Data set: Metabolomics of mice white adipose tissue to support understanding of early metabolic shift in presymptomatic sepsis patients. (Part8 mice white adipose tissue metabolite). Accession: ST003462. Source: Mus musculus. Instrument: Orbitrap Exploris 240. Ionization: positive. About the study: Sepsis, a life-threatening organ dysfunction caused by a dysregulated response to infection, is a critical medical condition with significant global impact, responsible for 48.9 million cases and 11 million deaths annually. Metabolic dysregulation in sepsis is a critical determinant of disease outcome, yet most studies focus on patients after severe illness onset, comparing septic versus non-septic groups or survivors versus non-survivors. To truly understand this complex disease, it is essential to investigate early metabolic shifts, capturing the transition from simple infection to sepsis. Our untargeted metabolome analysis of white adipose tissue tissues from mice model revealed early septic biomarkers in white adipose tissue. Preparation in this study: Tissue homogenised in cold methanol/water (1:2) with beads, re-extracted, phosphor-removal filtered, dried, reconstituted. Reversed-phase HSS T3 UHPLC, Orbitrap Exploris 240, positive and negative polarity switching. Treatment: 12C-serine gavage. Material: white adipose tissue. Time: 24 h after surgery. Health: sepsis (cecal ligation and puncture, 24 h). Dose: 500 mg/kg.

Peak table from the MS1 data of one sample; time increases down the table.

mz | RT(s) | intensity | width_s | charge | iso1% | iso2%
89.964 | 890 | 5.9e4 | 5 | - | - | -
267.158 | 890 | 5.3e4 | 5 | - | - | -
412.378 | 890 | 2.7e5 | 8 | 1 | 31 | -
155.070 | 890 | 6.6e4 | 6 | - | - | -
175.036 | 890 | 5.9e4 | 5 | - | - | -
343.296 | 891 | 6.5e4 | 11 | - | - | -
270.279 | 891 | 6.0e4 | 5 | - | - | -
200.165 | 891 | 5.5e4 | 15 | - | - | -
533.341 | 892 | 7.0e4 | 6 | - | - | -
361.222 | 892 | 7.0e4 | 9 | - | - | -
141.001 | 892 | 6.8e4 | 12 | - | - | -
672.412 | 892 | 6.2e4 | 6 | - | - | -
315.253 | 892 | 5.8e4 | 13 | - | - | -
628.379 | 892 | 5.7e4 | 7 | - | - | -
608.385 | 892 | 5.5e4 | 9 | - | - | -
535.335 | 892 | 1.0e5 | 28 | - | - | -
380.301 | 892 | 6.7e4 | 5 | - | - | -
268.227 | 892 | 6.6e4 | 39 | - | - | -
810.599 | 892 | 5.4e4 | 5 | - | - | -
87.083 | 893 | 3.4e5 | 6 | - | - | -
394.352 | 893 | 5.5e4 | 7 | - | - | -
701.410 | 894 | 7.3e4 | 9 | - | - | -
142.086 | 894 | 5.8e4 | 5 | - | - | -
716.438 | 894 | 5.3e4 | 7 | - | - | -
242.211 | 895 | 7.4e4 | 9 | - | - | -
362.799 | 895 | 6.6e4 | 5 | - | - | -
628.195 | 896 | 3.9e5 | 8 | - | - | -
491.309 | 896 | 7.3e4 | 3 | - | - | -
106.086 | 896 | 6.3e4 | 24 | - | - | -
